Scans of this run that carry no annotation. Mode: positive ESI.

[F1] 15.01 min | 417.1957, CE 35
Mass       int
---------------------
398.9970   100
370.7328   61
325.1097   56
208.8813   52
169.0150   20
260.9968   17
162.9675   16
338.1769   12
302.2663   11
329.0742   11
255.0107   9
245.1068   9
382.1615   8
354.3788   5
330.3214   5
397.2758   5
355.2946   5
236.9046   5
399.6811   4
336.7987   3
231.1210   3
268.8737   3
146.9412   3

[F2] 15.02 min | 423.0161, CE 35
Mass       int
---------------------
405.0700   100
231.0007   36
215.0851   34
317.1025   21
387.2091   20
361.0625   8

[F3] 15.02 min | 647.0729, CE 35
Mass       int
---------------------
439.0081   100
455.1952   46
421.1058   7
437.1061   3

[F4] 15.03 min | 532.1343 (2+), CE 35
Mass       int
---------------------
646.7499   100
514.0364   59
436.2925   28
495.9122   24
439.0322   22
662.6481   20
395.6658   19
265.9542   18
306.8817   18
359.3821   17
513.0287   17
487.0914   16
455.3019   15
655.1332   14
365.3239   12
399.1774   12
400.1669   11
398.0845   11
369.0933   9
477.4747   9
468.4330   9
240.2337   9
406.7740   9
259.2806   8
300.1107   8
217.0801   7
364.5529   6
340.0187   6
433.9801   5
346.3896   5
396.8331   4
515.4547   4
428.7248   4
208.8469   4
379.9402   4
255.3352   4

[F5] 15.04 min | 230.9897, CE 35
Mass       int
---------------------
133.0681   100
215.9952   78
203.1754   74
212.9924   43

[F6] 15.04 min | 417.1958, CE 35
Mass       int
---------------------
399.0719   100
324.9865   85
370.8897   51
231.1083   46
342.1500   39
320.8816   36
169.0173   33
396.9239   29
386.0424   21
354.6904   19
187.0019   19
328.9597   19
375.9694   18
328.1082   18
407.9007   17
382.1636   14
394.0975   14
240.0592   14
233.2864   12
397.9931   12
301.9284   11
381.2765   11
327.1739   11
318.9362   11
260.1497   10
365.8476   9
369.7763   9
353.1335   8
254.9795   8
121.0258   7
210.1971   7
134.1560   6
184.9507   6
389.1334   6
145.0774   5
375.1630   5

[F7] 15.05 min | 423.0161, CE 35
Mass       int
---------------------
405.0988   100
215.1371   41
231.0411   30
317.1966   20
387.1191   19
361.0895   6
214.0927   3

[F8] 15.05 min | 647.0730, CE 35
Mass       int
---------------------
439.0241   100
455.0820   54
421.0338   8

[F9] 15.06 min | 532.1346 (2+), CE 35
Mass       int
---------------------
646.6693   100
496.1403   34
376.2286   29
208.4888   23
359.2457   17
662.3226   17
645.4252   17
173.1080   15
396.3161   15
448.2289   14
514.2392   13
434.0593   12
461.1974   11
306.7823   11
402.4745   11
438.9717   10
515.3909   9
281.2469   7
386.1488   6
278.1580   5
227.3109   5
418.2307   4
413.2310   4
324.6897   4
339.0953   4
364.5710   3

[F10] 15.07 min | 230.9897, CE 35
Mass       int
---------------------
212.8465   100
217.2027   73
214.0189   57
211.0604   49
185.8586   41
120.9628   36
175.0943   34
203.1302   32

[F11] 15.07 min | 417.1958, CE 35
Mass       int
---------------------
399.1164   100
208.8962   56
370.8969   53
325.0293   35
372.9632   27
169.0664   26
328.9722   23
369.7830   22
320.2108   20
231.2588   19
397.2419   16
380.9658   16
309.1566   11
302.3335   9
375.9990   8
368.9100   8
355.1478   7
326.7650   6
272.8793   5
243.0850   5
224.8180   5
266.9638   4
391.1270   4
356.7047   4
170.1139   4
163.0757   4
261.1428   3
278.0379   3

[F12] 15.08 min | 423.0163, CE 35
Mass       int
---------------------
405.0940   100
214.9613   43
231.0379   32
387.1805   19
317.2010   17
361.0817   9

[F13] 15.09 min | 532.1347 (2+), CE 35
Mass       int
---------------------
646.8691   100
513.8988   66
371.3649   60
454.9222   36
364.6624   32
496.1481   30
172.8904   30
436.1500   28
442.0464   21
488.2307   20
294.5576   18
413.2280   18
662.7653   13
441.0641   12
259.3109   12
513.0419   12
208.6628   12
306.7330   11
361.3402   11
397.8171   11
340.3732   10
286.2773   9
365.3036   9
470.1776   8
346.3658   8
453.2126   8
348.8846   7
314.5566   7
282.3636   5
854.3777   5
339.0445   5
644.6775   4

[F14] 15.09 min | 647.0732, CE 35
Mass       int
---------------------
439.0251   100
455.1136   47
420.9630   7
437.1796   3

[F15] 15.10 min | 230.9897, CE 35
Mass       int
---------------------
158.2474   100
144.1196   79
214.0363   56

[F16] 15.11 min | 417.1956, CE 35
Mass       int
---------------------
398.9989   100
208.8137   60
325.0143   34
397.1508   26
302.2579   22
231.1705   20
371.1181   17
399.8611   17
163.0825   14
335.6708   12
385.0894   12
211.1339   9
373.1025   9
154.0637   9
169.0682   9
219.0730   8
189.2179   6
368.9270   5
327.7355   4
329.0837   4
375.7322   4
330.8556   3

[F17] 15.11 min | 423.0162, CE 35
Mass       int
---------------------
405.0850   100
215.0502   39
231.0234   28
387.1859   19
317.0527   16
361.1413   8
214.1893   5

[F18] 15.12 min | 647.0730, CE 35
Mass       int
---------------------
439.0523   100
455.0452   45
420.9083   11

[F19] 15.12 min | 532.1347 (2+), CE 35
Mass       int
---------------------
646.9241   100
496.6392   96
369.8589   49
499.4904   45
208.7244   42
281.3203   39
473.1938   33
439.1143   32
644.8187   31
296.7484   30
514.1561   29
416.6326   26
346.5796   23
269.0091   22
479.0568   21
515.2789   16
385.3167   14
440.1147   14
485.8948   14
352.1630   12
418.0978   11
363.8726   11
513.0356   11
400.1375   10
455.5129   10
282.5704   10
398.0919   9
854.3030   9
662.1996   8
286.6026   7
337.0726   7
403.0488   7
854.9492   6

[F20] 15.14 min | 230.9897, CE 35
Mass       int
---------------------
144.9870   100
186.1196   100
203.2142   59
97.1026    37
196.1575   13

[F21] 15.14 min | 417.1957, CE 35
Mass       int
---------------------
399.0025   100
325.1672   50
387.4635   50
396.8769   42
208.9606   40
355.0206   22
376.0695   19
371.1551   18
301.8120   17
321.2171   14
231.0489   13
168.9446   13
269.1264   12
162.8439   11
369.2991   10
398.2671   9
345.1371   9
310.7798   8
328.0604   8
214.0531   8
300.1921   6
356.8946   6
201.9432   6
174.7999   6
173.0123   6
159.0382   6
373.2345   5
262.2996   5
400.2969   5
318.2983   5
144.8966   5
195.9599   4
337.3490   4
239.1531   4
342.3544   4
399.6792   4

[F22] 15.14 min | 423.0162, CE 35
Mass       int
---------------------
405.0815   100
215.0604   48
230.9983   27
387.1463   20
317.0663   18
361.0386   7

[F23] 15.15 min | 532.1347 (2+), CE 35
Mass       int
---------------------
646.8344   100
254.8750   23
306.8976   21
854.2070   18
470.3855   17
282.5342   17
376.9452   16
428.1536   16
513.8312   14
514.4355   13
305.2484   13
315.0464   12
365.0399   11
296.3437   9
289.3987   8
397.9472   7
346.4247   6
662.8428   6
403.4180   5
357.1254   5
210.9615   5
278.1763   5
339.8871   4
496.0672   4
460.2352   4

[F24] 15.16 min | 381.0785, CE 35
Mass       int
---------------------
201.0256   100
219.0609   79
362.4364   33
363.0897   15
290.9994   10
250.7690   7
318.9812   4
241.0334   4
345.0545   4

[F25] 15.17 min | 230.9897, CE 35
Mass       int
---------------------
213.0110   100
129.0928   98
173.0520   39
85.0465    38

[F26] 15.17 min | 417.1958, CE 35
Mass       int
---------------------
399.1037   100
208.7996   93
371.0083   46
381.3221   44
325.2872   41
168.9573   34
301.3437   33
397.1452   31
327.0790   27
313.2390   25
385.0370   22
302.1920   16
389.0351   15
328.2851   14
398.3440   13
311.0789   11
393.7960   11
380.3316   11
252.1259   11
231.2136   10
394.7508   10
368.6929   10
257.1465   10
318.9185   10
376.0606   9
373.4049   8
254.9368   8
269.0661   6
355.3376   6
227.1717   6
236.2251   6
298.9925   6
253.1462   5
134.0350   5
337.1689   4
145.1179   4

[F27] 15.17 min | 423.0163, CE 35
Mass       int
---------------------
405.2039   100
215.0444   58
230.9510   25
387.1776   23
317.0985   21
361.1351   8
214.1151   6

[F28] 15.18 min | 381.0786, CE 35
Mass       int
---------------------
219.0615   100
201.0147   96
363.0127   58
345.0030   10
233.2737   8
337.0778   6
275.0708   4
314.2740   4
265.7537   4
247.2998   3

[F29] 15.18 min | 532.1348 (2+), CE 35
Mass       int
---------------------
646.5662   100
402.2266   37
662.6834   36
523.0657   31
513.9130   31
340.0922   28
340.9603   28
409.3075   23
435.7404   19
403.3088   19
509.8845   18
398.0952   17
324.0855   16
438.1157   16
208.9098   15
306.8979   15
438.7854   14
282.3288   14
854.1641   13
431.0768   12
157.1210   11
399.3763   10
514.9666   10
305.3409   9
496.3303   9
497.1762   9
417.0743   8
427.7664   8
902.5347   7
456.4207   7
397.4171   5
486.0458   5
307.9513   5
434.3459   5
276.8366   4
194.1226   4

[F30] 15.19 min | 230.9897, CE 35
Mass       int
---------------------
168.8696   100
213.2699   71
184.9356   66
212.1428   46
171.0165   44
186.9221   34
127.0565   28

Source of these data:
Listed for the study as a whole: Petroselinum crispum, blank sample
Acquired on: LTQ-FT (Thermo Fisher Scientific)
Sample: cultivar: Paramount; treatment: cultivation shelf grown, 34S labeled; tissue: shoot; organism: Petroselinum crispum
Study: LC-MS analysis of parsley
